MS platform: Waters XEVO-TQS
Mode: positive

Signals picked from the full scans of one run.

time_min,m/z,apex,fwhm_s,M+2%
4.16,144.124,3.1e6,14,-
4.16,61.124,3.0e6,31,-
4.16,157.829,2.9e6,33,-
4.16,150.464,2.8e6,10,-
4.16,61.253,2.7e6,14,-
4.16,143.484,2.7e6,67,-
4.16,129.203,2.7e6,71,-
4.16,199.518,2.6e6,29,-
4.16,157.765,2.6e6,12,-
4.16,188.311,2.5e6,8,-
4.16,157.701,2.4e6,33,-
4.20,60.100,2.7e7,14,-
4.20,179.538,1.5e7,18,-
4.20,145.533,8.3e6,14,-
4.20,139.129,6.2e6,20,-
4.20,179.666,6.0e6,16,-
4.20,178.257,4.5e6,39,-
4.20,178.193,4.1e6,16,-
4.20,221.867,3.8e6,12,-
4.20,157.893,3.7e6,22,-
4.20,60.932,3.4e6,59,-
4.20,60.868,3.2e6,16,-
4.20,149.696,3.0e6,22,-
4.20,235.314,2.8e6,12,-
4.20,199.582,2.4e6,12,-
4.20,130.292,1.9e6,18,-
4.23,180.243,6.5e6,18,-
4.23,188.183,2.7e6,31,-
4.23,127.602,2.6e6,49,-
4.23,157.957,2.4e6,39,-
4.23,163.464,2.4e6,45,-
4.23,125.232,2.3e6,18,-
4.27,140.346,5.1e6,12,-
4.27,336.679,2.3e6,29,-
4.27,173.967,2.2e6,22,-
4.30,139.962,9.6e6,14,-
4.30,140.154,8.8e6,12,-
4.30,140.026,8.6e6,12,-
4.30,139.834,7.7e6,20,-
4.30,139.642,7.3e6,18,-
4.30,139.770,7.1e6,14,-
4.30,140.218,7.0e6,12,-
4.30,139.898,6.8e6,16,-
4.30,269.445,2.9e6,10,-
4.30,128.690,2.4e6,14,-
4.33,200.222,2.5e6,8,-
4.37,140.090,9.1e6,12,-
4.37,188.696,3.9e6,16,-
4.37,110.759,3.3e6,114,-
4.37,280.203,2.4e6,14,-
4.40,280.267,3.9e6,33,-
4.40,140.410,2.5e6,10,-
4.44,60.676,3.5e6,10,-
4.44,128.626,3.0e6,16,-
4.44,285.389,2.8e6,53,-
4.47,181.267,3.6e7,200,-
4.47,60.036,2.9e7,16,-
4.47,179.474,2.7e7,14,-
4.47,59.395,2.5e7,14,-
4.47,59.779,2.4e7,14,-
4.47,180.563,2.1e7,232,-
4.47,60.356,2.0e7,16,-
4.47,179.538,1.6e7,14,-
4.47,59.459,1.3e7,14,-
4.47,180.435,9.8e6,16,-
4.47,147.519,7.9e6,16,-
4.47,181.587,7.2e6,16,-
4.47,55.552,6.6e6,16,-
4.47,82.836,4.2e6,10,-
4.47,221.675,3.9e6,10,-
4.47,285.197,3.4e6,118,-
4.47,60.484,3.2e6,8,-
4.47,124.848,2.8e6,18,-
4.47,147.583,2.8e6,29,-
4.47,60.612,2.7e6,18,-
4.47,118.188,2.6e6,27,-
4.47,148.095,2.4e6,10,-
4.47,74.318,2.1e6,14,-
4.50,58.883,3.7e7,14,-
4.50,60.164,2.2e7,16,-
4.50,60.228,2.0e7,14,-
4.50,162.248,1.0e7,135,-
4.50,60.420,8.1e6,12,-
4.50,56.193,7.7e6,14,-
4.50,56.385,5.1e6,14,-
4.50,181.651,5.0e6,61,-
4.50,144.188,4.1e6,10,-
4.50,162.504,3.9e6,14,-
4.50,83.348,3.3e6,10,-
4.50,285.261,3.1e6,31,-
4.50,124.912,3.0e6,47,-
4.50,177.873,2.9e6,10,-
4.50,189.528,2.8e6,14,-
4.50,189.464,2.7e6,10,-
4.50,173.775,2.6e6,20,-
4.50,124.976,2.6e6,18,-
4.50,187.671,2.4e6,16,-
4.50,128.755,2.1e6,18,-
4.54,59.011,4.1e7,14,-
4.54,59.203,3.9e7,16,-
4.54,59.139,3.9e7,14,-
4.54,58.819,3.9e7,14,-
4.54,59.075,3.8e7,16,-
4.54,58.691,3.3e7,14,-
4.54,59.331,3.1e7,14,-
4.54,60.100,2.5e7,14,-
4.54,60.292,2.0e7,16,-
4.54,59.587,1.9e7,14,-
4.54,59.523,1.3e7,14,-
4.54,58.499,1.2e7,14,-
4.54,55.809,1.1e7,14,-
4.54,55.873,9.6e6,14,-
4.54,56.001,9.6e6,16,-
4.54,179.602,9.1e6,14,-
4.54,58.434,8.6e6,16,-
4.54,55.745,8.0e6,14,-
4.54,144.252,6.6e6,12,-
4.54,55.616,6.4e6,16,-
4.54,179.858,4.8e6,20,-
4.54,163.528,4.5e6,22,-
4.54,233.393,4.4e6,27,-
4.54,453.851,4.1e6,77,-
4.54,55.488,4.1e6,12,-
4.54,142.715,4.1e6,45,-
4.54,222.059,4.0e6,14,-
4.54,143.548,4.0e6,8,-
4.54,58.306,3.9e6,8,-
4.54,82.964,3.8e6,10,-
4.54,279.754,3.8e6,12,-
4.54,144.124,3.8e6,14,-
4.54,222.379,3.6e6,10,-
4.54,182.228,3.5e6,55,-
4.54,236.403,3.3e6,12,-
4.54,453.979,3.3e6,37,-
4.54,158.149,3.2e6,92,-
4.54,83.220,3.0e6,10,-
4.54,337.639,2.8e6,14,-
4.54,199.518,2.4e6,20,-
4.54,178.001,2.4e6,20,-
4.57,181.523,1.3e7,14,-
4.57,55.681,9.9e6,16,-
4.57,56.065,9.1e6,14,-
4.57,55.937,8.9e6,18,-
4.57,453.723,5.0e6,47,-
4.57,221.931,4.6e6,14,-
4.57,221.995,4.3e6,10,-
4.57,453.787,4.0e6,65,-
4.57,82.900,3.5e6,10,-
4.57,279.882,2.8e6,33,-
4.57,129.971,2.8e6,27,-
4.57,189.336,2.7e6,39,-
4.57,148.223,2.6e6,16,-
4.57,184.533,2.5e6,14,-
4.57,239.028,2.0e6,20,-
4.61,285.069,3.8e6,49,-
4.61,453.915,3.7e6,39,-
4.61,142.651,3.0e6,75,-
4.61,337.575,3.0e6,18,-
4.64,140.154,8.7e6,16,-
4.64,269.445,2.7e6,18,-
4.64,187.863,2.4e6,18,-
4.67,140.026,9.2e6,16,-
4.67,140.090,7.4e6,12,-
4.67,140.346,4.4e6,12,-
4.67,140.410,2.6e6,12,-
4.71,452.827,4.1e6,53,-
4.71,285.325,2.4e6,14,-
4.74,130.099,3.1e6,16,-
4.78,187.927,3.1e6,35,-
4.78,285.005,2.6e6,14,-
4.81,128.114,6.9e6,86,-
4.81,187.991,2.2e6,20,-
4.84,58.819,4.3e7,14,-
4.84,59.331,3.7e7,14,-
4.84,145.469,3.2e7,14,-
4.84,58.563,2.6e7,12,-
4.84,59.844,2.3e7,16,-
4.84,59.715,2.0e7,14,-
4.84,179.538,2.0e7,12,-
4.84,59.651,1.8e7,16,-
4.84,147.454,1.7e7,16,-
4.84,55.937,1.3e7,14,-
4.84,145.533,1.2e7,14,-
4.84,235.571,1.1e7,92,-
4.84,56.065,1.1e7,16,-
4.84,56.193,1.0e7,16,-
4.84,162.376,9.8e6,39,-
4.84,161.671,9.8e6,92,-
4.84,56.321,9.3e6,16,-
4.84,173.262,9.2e6,49,-
4.84,173.455,8.9e6,18,-
4.84,173.519,7.5e6,16,-
4.84,173.326,7.2e6,108,-
4.84,180.371,6.6e6,14,-
4.84,180.115,6.5e6,37,-
4.84,128.498,5.3e6,24,-
4.84,143.292,4.6e6,77,-
4.84,83.156,4.4e6,10,-
4.84,83.284,4.3e6,10,-
4.84,82.836,4.0e6,10,-
4.84,128.883,3.9e6,71,-
4.84,234.994,3.7e6,27,-
4.84,222.379,3.6e6,10,-
4.84,336.999,3.6e6,8,-
4.84,234.930,3.5e6,29,-
4.84,143.484,3.1e6,10,-
4.84,235.122,3.1e6,22,-
4.84,73.805,2.9e6,10,-
4.84,60.932,2.8e6,10,-
4.84,235.314,2.7e6,24,-
4.84,268.548,2.7e6,10,-
4.84,125.168,2.6e6,20,-
4.84,238.260,2.5e6,22,-
4.88,59.139,4.4e7,14,-
4.88,58.755,4.1e7,14,-
4.88,59.267,3.8e7,14,-
4.88,59.395,2.8e7,12,-
4.88,60.036,2.4e7,14,-
4.88,60.164,2.0e7,14,-
4.88,60.356,2.0e7,12,-
4.88,60.292,1.9e7,14,-
4.88,144.316,1.4e7,12,-
4.88,59.523,1.3e7,14,-
4.88,181.523,1.1e7,14,-
4.88,178.386,6.6e6,18,-
4.88,178.321,6.5e6,12,-
4.88,162.440,5.7e6,16,-
4.88,144.188,5.7e6,12,-
4.88,222.251,4.9e6,10,-
4.88,129.139,4.9e6,39,-
4.88,56.385,4.7e6,8,-
4.88,222.187,4.5e6,8,-
4.88,222.315,4.3e6,10,-
4.88,83.092,4.2e6,8,-
4.88,184.469,4.1e6,86,-
4.88,178.065,4.0e6,35,-
4.88,337.063,3.9e6,92,-
4.88,222.123,3.8e6,31,-
4.88,83.220,3.6e6,10,-
4.88,195.035,3.4e6,14,-
4.88,221.675,3.2e6,14,-
4.88,182.420,3.1e6,24,-
4.88,183.701,3.0e6,29,-
4.88,285.133,3.0e6,57,-
4.88,227.694,2.2e6,14,-
4.91,60.100,2.2e7,14,-
4.91,59.779,2.2e7,14,-
4.91,59.587,1.7e7,14,-
4.91,60.228,1.7e7,16,-
4.91,59.459,1.5e7,16,-
4.91,254.205,1.2e7,10,-
4.91,58.434,1.1e7,12,-
4.91,55.809,1.0e7,14,-
4.91,254.333,1.0e7,8,-
4.91,55.616,1.0e7,14,-
4.91,55.745,1.0e7,14,-
4.91,179.602,9.7e6,14,-
4.91,146.302,9.6e6,14,-
4.91,55.873,9.5e6,14,-
4.91,254.269,9.4e6,8,-
4.91,254.077,9.4e6,8,-
4.91,254.461,9.1e6,8,-
4.91,254.141,9.1e6,8,-
4.91,147.519,9.0e6,14,-
4.91,254.589,8.9e6,8,-
4.91,144.252,8.7e6,16,-
4.91,253.949,8.4e6,8,-
4.91,173.134,8.3e6,59,-
4.91,254.397,7.8e6,8,-
4.91,55.552,7.6e6,20,-
4.91,254.525,7.5e6,8,-
4.91,254.717,7.3e6,6,-
4.91,181.587,7.2e6,14,-
4.91,127.986,7.0e6,71,-
4.91,254.653,6.8e6,8,-
4.91,128.306,6.8e6,106,-
4.91,279.626,6.7e6,18,-
4.91,60.420,6.7e6,14,-
4.91,253.821,6.5e6,8,-
4.91,253.757,6.2e6,8,-
4.91,58.370,5.8e6,12,-
4.91,173.647,4.8e6,47,-
4.91,144.124,4.5e6,12,-
4.91,128.947,4.0e6,55,-
4.91,195.356,3.9e6,49,-
4.91,128.819,3.8e6,22,-
4.91,195.228,3.5e6,43,-
4.91,125.104,3.1e6,16,-
4.91,178.129,2.9e6,10,-
4.91,128.690,2.6e6,22,-
4.91,337.639,2.6e6,22,-
4.91,236.467,2.5e6,16,-
4.94,254.013,1.1e7,8,-
4.94,253.885,9.3e6,12,-
4.94,270.277,7.2e6,84,-
4.94,221.931,5.9e6,10,-
4.94,221.867,5.5e6,12,-
4.94,164.425,3.9e6,59,-
5.01,233.265,4.1e6,16,-
5.01,265.987,3.5e6,14,-
5.01,233.329,3.5e6,24,-
5.01,194.715,3.2e6,18,-
5.05,139.834,8.4e6,10,-
5.05,139.962,6.9e6,10,-
5.05,139.706,6.0e6,12,-
5.05,139.642,5.6e6,14,-
5.08,140.218,6.8e6,10,-
5.08,267.460,6.0e6,63,-
5.08,250.939,4.0e6,12,-
5.08,139.513,3.8e6,14,-
5.08,226.670,3.4e6,75,-
5.08,140.346,2.8e6,10,-
5.08,266.179,2.6e6,31,-
5.08,337.383,2.4e6,27,-
5.11,269.701,6.4e6,102,-
5.11,453.531,6.0e6,77,-
5.11,237.812,2.7e6,29,-
5.15,250.875,2.5e6,14,-
5.18,164.041,7.1e6,98,-
5.18,178.257,6.1e6,35,-
5.18,162.504,4.8e6,12,-
5.18,130.099,4.3e6,16,-
5.18,172.622,3.7e6,20,-
5.18,171.469,3.1e6,27,-
5.18,251.195,2.8e6,20,-
5.18,250.683,2.8e6,22,-
5.18,280.395,2.7e6,18,-
5.18,165.065,2.6e6,18,-
5.18,177.937,2.6e6,27,-
5.22,59.075,5.5e7,16,-
5.22,59.011,5.2e7,16,-
5.22,58.883,4.9e7,16,-
5.22,59.139,4.9e7,16,-
5.22,59.267,4.6e7,16,-
5.22,58.627,3.8e7,14,-
5.22,59.395,3.0e7,14,-
5.22,60.100,2.2e7,14,-
5.22,147.454,2.0e7,16,-
5.22,59.972,2.0e7,16,-
5.22,59.779,2.0e7,16,-
5.22,59.715,1.9e7,14,-
5.22,60.356,1.7e7,14,-
5.22,59.651,1.7e7,16,-
5.22,60.292,1.7e7,14,-
5.22,59.523,1.3e7,14,-
5.22,59.587,1.2e7,18,-
5.22,161.863,1.1e7,49,-
5.22,56.321,1.0e7,14,-
5.22,60.420,6.8e6,14,-
5.22,144.124,6.3e6,16,-
5.22,56.385,6.2e6,12,-
5.22,163.977,6.1e6,45,-
5.22,163.785,6.0e6,88,-
5.22,270.405,5.5e6,61,-
5.22,83.284,5.1e6,10,-
5.22,222.059,4.9e6,8,-
5.22,139.257,4.4e6,80,-
5.22,178.193,4.1e6,16,-
5.22,270.469,4.1e6,84,-
5.22,74.126,3.6e6,20,-
5.22,337.511,3.5e6,65,-
5.22,163.464,3.4e6,39,-
5.22,150.400,3.4e6,20,-
5.22,110.823,3.4e6,12,-
5.22,173.711,3.4e6,57,-
5.22,150.464,3.4e6,12,-
5.22,195.164,3.3e6,45,-
5.22,236.467,3.3e6,27,-
5.22,226.606,2.9e6,41,-
5.22,73.998,2.9e6,16,-
5.22,189.400,2.7e6,16,-
5.25,60.036,2.3e7,16,-
5.25,59.844,2.2e7,14,-
5.25,56.065,1.4e7,14,-
5.25,55.681,1.1e7,14,-
5.25,144.188,8.5e6,14,-
5.25,270.149,6.3e6,106,-
5.25,163.657,5.3e6,22,-
5.25,234.418,4.8e6,39,-
5.25,74.062,4.1e6,16,-
5.25,82.708,4.1e6,8,-
5.25,138.681,4.1e6,92,-
5.25,336.999,4.0e6,18,-
5.25,164.489,3.8e6,10,-
5.25,148.287,3.6e6,10,-
5.25,222.443,3.4e6,8,-
5.25,280.331,2.8e6,27,-
5.25,73.741,2.8e6,27,-
5.25,187.927,2.5e6,24,-
5.28,58.947,4.9e7,16,-
5.28,58.819,4.8e7,16,-
5.28,59.203,4.4e7,16,-
5.28,58.691,4.4e7,14,-
5.28,145.469,4.3e7,14,-
5.28,58.755,4.3e7,16,-
5.28,59.331,4.1e7,16,-
5.28,60.164,2.1e7,16,-
5.28,145.533,1.9e7,14,-
5.28,58.499,1.9e7,14,-
5.28,60.228,1.8e7,16,-
